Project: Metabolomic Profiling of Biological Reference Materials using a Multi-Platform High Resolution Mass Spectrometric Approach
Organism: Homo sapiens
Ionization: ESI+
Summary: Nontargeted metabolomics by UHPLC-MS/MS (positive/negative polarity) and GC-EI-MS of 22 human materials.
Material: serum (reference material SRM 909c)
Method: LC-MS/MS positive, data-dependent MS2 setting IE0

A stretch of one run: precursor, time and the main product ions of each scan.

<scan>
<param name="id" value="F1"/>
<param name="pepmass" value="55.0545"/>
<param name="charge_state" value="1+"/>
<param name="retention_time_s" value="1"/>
<x>55.0545 53.0389 53.0025 51.0233</x>
<height>100 35 18 1</height>
</scan>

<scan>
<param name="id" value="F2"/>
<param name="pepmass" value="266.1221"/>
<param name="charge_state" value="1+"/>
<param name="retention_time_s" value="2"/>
<x>241.0910 243.1067 199.0445 156.9976 197.0291 266.1248 142.9818 116.9659 185.0284 159.0126 183.0139</x>
<height>100 60 58 32 19 13 11 6 6 6 4</height>
</scan>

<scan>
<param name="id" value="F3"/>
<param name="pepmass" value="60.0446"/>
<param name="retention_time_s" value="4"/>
<x>60.0446 54.0058</x>
<height>100 1</height>
</scan>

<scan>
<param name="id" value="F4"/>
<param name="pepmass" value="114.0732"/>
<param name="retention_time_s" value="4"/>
<x>72.9371 90.9476 91.0573 108.9582 73.0467 72.0808</x>
<height>100 65 23 17 5 4</height>
</scan>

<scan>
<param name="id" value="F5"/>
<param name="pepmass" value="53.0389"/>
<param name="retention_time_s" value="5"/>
<x>53.0389 51.0233 50.0155</x>
<height>100 7 3</height>
</scan>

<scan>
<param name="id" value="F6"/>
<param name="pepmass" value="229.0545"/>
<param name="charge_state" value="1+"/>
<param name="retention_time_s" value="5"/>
<x>144.9610 187.0082 116.9660 229.0510</x>
<height>100 35 16 9</height>
</scan>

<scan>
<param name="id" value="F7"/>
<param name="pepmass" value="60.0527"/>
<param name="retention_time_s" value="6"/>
<x>60.0527 54.0061</x>
<height>100 1</height>
</scan>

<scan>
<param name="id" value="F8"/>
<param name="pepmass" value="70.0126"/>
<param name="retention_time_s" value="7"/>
<x>56.9650 67.5099 58.5047</x>
<height>100 18 4</height>
</scan>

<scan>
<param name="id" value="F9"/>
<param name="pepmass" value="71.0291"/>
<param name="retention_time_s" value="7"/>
<x>59.5213 71.0291 68.5264 58.9980 55.9347 60.0218 53.0026 56.9649 53.0389 65.2283 65.9233 52.8491 68.6566 50.2827</x>
<height>100 69 48 33 13 12 11 10 7 7 7 6 6 5</height>
</scan>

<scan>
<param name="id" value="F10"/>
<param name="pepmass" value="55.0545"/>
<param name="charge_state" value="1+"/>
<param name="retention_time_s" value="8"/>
<x>55.0545 53.0389 53.0025 51.0233</x>
<height>100 36 16 1</height>
</scan>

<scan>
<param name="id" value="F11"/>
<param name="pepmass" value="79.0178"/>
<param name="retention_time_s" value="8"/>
<x>56.9650 76.5151 53.0025 67.5100 53.0388 55.0181 58.5048 52.0311 61.0399 77.0126</x>
<height>100 23 21 20 10 6 6 6 4 4</height>
</scan>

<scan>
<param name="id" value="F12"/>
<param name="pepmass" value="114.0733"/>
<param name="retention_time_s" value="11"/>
<x>72.9371 90.9476 91.0573 108.9582 73.0467 72.0808</x>
<height>100 61 20 17 6 5</height>
</scan>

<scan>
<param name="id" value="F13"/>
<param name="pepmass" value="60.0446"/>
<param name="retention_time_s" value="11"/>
<x>60.0447 54.0058</x>
<height>100 1</height>
</scan>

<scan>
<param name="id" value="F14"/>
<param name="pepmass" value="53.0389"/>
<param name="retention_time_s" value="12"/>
<x>53.0389 51.0233 50.0154</x>
<height>100 7 3</height>
</scan>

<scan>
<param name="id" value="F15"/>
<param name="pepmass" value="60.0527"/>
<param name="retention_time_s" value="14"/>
<x>60.0527 57.0421</x>
<height>100 1</height>
</scan>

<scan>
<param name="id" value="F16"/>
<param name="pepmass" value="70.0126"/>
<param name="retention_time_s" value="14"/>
<x>56.9651 67.5100 58.5046</x>
<height>100 22 3</height>
</scan>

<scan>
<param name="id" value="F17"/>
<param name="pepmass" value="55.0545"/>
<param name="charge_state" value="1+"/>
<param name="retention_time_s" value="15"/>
<x>55.0546 53.0389 53.0026 51.0233</x>
<height>100 36 16 2</height>
</scan>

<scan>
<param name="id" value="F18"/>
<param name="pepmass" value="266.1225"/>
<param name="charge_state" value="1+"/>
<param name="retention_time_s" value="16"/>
<x>241.0910 243.1071 199.0443 156.9973 266.1237 197.0286 142.9814 185.0284 159.0128 116.9663 201.0611 160.0569 96.9242</x>
<height>100 54 48 35 14 12 11 9 6 5 4 3 3</height>
</scan>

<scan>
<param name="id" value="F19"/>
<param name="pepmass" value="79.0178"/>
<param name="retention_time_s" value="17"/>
<x>56.9650 76.5151 67.5100 53.0025 53.0389 55.0183 52.0312 79.0213 51.0234</x>
<height>100 23 23 20 9 5 5 5 3</height>
</scan>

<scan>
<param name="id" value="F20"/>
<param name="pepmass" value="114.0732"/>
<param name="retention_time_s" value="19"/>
<x>72.9371 90.9476 91.0573 108.9582 73.0468 72.0808</x>
<height>100 62 21 17 5 5</height>
</scan>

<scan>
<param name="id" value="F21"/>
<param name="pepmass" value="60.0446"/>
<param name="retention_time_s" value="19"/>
<x>60.0446 54.0058</x>
<height>100 1</height>
</scan>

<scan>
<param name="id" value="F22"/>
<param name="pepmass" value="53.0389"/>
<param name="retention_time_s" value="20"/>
<x>53.0389 51.0233 50.0154</x>
<height>100 8 3</height>
</scan>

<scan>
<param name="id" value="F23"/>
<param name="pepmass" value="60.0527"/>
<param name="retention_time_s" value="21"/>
<x>60.0447 60.0527 60.0810 59.9611</x>
<height>100 71 60 1</height>
</scan>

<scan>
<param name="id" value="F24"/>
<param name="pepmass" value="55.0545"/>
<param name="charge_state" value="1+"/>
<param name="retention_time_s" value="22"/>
<x>55.0546 53.0389 53.0026</x>
<height>100 35 16</height>
</scan>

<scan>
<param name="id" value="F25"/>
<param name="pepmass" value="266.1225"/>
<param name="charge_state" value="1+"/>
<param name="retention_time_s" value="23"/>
<x>241.0910 243.1065 199.0443 156.9973 266.1237 197.0292 185.0288 142.9818 116.9662 159.0136 241.1157 187.0446 242.0771</x>
<height>100 56 47 28 17 13 9 9 7 7 5 5 3</height>
</scan>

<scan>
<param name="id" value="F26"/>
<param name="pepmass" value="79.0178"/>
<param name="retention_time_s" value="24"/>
<x>56.9651 76.5151 53.0026 67.5100 53.0389 55.0182 79.0210 52.0311 61.0400</x>
<height>100 29 22 21 10 8 4 4 3</height>
</scan>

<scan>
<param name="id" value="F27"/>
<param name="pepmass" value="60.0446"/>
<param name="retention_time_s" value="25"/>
<x>60.0446 54.0058 54.0610</x>
<height>100 1 1</height>
</scan>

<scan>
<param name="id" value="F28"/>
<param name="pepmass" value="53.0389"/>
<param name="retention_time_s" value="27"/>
<x>53.0389 51.0233 50.0155</x>
<height>100 7 2</height>
</scan>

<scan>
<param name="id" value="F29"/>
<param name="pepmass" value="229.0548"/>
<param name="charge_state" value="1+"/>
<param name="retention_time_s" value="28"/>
<x>144.9611 187.0084 116.9661 229.0531 120.9412 85.1013</x>
<height>100 21 16 10 4 4</height>
</scan>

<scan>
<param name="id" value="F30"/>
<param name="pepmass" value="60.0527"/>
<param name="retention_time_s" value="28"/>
<x>60.0527 54.0059</x>
<height>100 1</height>
</scan>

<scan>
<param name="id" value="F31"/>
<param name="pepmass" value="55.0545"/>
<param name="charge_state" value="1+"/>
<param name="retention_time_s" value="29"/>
<x>55.0546 53.0389 53.0026 51.0233</x>
<height>100 37 16 2</height>
</scan>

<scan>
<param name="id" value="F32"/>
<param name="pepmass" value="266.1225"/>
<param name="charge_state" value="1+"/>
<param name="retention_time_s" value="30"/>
<x>241.0911 243.1071 199.0442 156.9974 197.0288 266.1239 185.0288 142.9814 159.0130 201.0611 116.9662 92.0784 224.9848 183.0491 131.8633 52.9786</x>
<height>100 68 49 36 16 12 10 10 6 5 4 4 4 3 3 3</height>
</scan>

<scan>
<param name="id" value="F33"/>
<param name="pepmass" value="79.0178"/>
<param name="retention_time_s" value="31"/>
<x>56.9651 76.5151 67.5100 53.0025 53.0390 55.0182 52.0312 61.0398</x>
<height>100 25 24 21 11 7 5 3</height>
</scan>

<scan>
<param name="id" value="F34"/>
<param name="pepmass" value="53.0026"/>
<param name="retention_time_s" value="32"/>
<x>53.0026 51.0233 50.0154</x>
<height>100 3 1</height>
</scan>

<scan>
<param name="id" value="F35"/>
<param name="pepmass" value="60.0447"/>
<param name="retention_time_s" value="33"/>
<x>60.0446 54.0059 57.9315</x>
<height>100 1 1</height>
</scan>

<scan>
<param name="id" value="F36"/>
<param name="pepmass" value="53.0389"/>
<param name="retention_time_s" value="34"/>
<x>53.0389 51.0233 50.0155</x>
<height>100 7 2</height>
</scan>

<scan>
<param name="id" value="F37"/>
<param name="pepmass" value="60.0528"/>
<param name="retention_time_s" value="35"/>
<x>60.0447 60.0528 60.0810 59.9303</x>
<height>100 83 58 1</height>
</scan>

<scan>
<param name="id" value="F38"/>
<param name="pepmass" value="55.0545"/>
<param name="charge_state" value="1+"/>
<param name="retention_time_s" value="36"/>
<x>55.0546 53.0390 53.0026 51.0232</x>
<height>100 37 14 1</height>
</scan>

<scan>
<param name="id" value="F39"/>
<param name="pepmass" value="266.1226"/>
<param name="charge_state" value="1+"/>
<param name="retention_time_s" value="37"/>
<x>241.0912 243.1067 199.0441 156.9972 197.0281 266.1249 142.9819 185.0287 241.0673 159.0130 263.1648 85.9036</x>
<height>100 56 51 32 14 11 10 7 6 4 3 3</height>
</scan>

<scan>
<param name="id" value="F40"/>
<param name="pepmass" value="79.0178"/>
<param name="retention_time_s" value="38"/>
<x>56.9650 76.5151 67.5100 53.0025 53.0390 52.0311 55.0181 58.5048</x>
<height>100 25 22 20 9 6 5 3</height>
</scan>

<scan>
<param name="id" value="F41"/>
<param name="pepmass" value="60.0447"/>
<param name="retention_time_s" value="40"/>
<x>60.0447 54.0058</x>
<height>100 1</height>
</scan>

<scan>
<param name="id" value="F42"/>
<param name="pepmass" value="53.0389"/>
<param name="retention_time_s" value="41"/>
<x>53.0389 51.0233 50.0154</x>
<height>100 8 2</height>
</scan>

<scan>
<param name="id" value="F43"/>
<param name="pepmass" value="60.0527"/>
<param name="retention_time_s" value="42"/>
<x>60.0447 60.0528 60.0810</x>
<height>100 84 64</height>
</scan>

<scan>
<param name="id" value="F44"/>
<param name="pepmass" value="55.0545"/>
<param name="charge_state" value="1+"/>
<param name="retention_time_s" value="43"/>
<x>55.0546 53.0390 53.0026 53.0138 51.0234</x>
<height>100 35 14 2 2</height>
</scan>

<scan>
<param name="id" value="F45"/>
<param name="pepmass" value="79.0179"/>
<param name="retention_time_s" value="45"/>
<x>56.9651 53.0026 76.5151 67.5100 55.0181 53.0390 58.5047</x>
<height>100 21 21 19 9 8 4</height>
</scan>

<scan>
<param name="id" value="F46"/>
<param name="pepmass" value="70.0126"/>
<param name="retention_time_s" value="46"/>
<x>56.9651 67.5100 58.5048</x>
<height>100 21 4</height>
</scan>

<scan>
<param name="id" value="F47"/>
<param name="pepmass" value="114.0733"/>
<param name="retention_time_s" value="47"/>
<x>72.9371 90.9476 91.0573 108.9582 72.0808 73.0468</x>
<height>100 64 22 18 5 5</height>
</scan>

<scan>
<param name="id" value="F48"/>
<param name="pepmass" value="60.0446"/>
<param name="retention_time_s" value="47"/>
<x>60.0447 60.0528 60.0810 59.9608</x>
<height>100 87 51 1</height>
</scan>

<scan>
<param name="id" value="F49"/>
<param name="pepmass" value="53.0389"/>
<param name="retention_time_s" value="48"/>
<x>53.0389 51.0233 50.0155</x>
<height>100 8 2</height>
</scan>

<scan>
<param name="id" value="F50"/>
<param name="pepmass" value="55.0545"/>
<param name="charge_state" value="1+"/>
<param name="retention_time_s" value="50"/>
<x>55.0546 53.0389 53.0026 51.0233</x>
<height>100 34 14 2</height>
</scan>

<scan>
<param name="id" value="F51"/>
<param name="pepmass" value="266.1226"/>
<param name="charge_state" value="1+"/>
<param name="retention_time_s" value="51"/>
<x>241.0910 243.1071 199.0442 156.9975 197.0284 266.1233 142.9821 185.0284 201.0600 116.9661 122.8561 237.0980</x>
<height>100 54 43 33 17 12 8 5 4 3 3 3</height>
</scan>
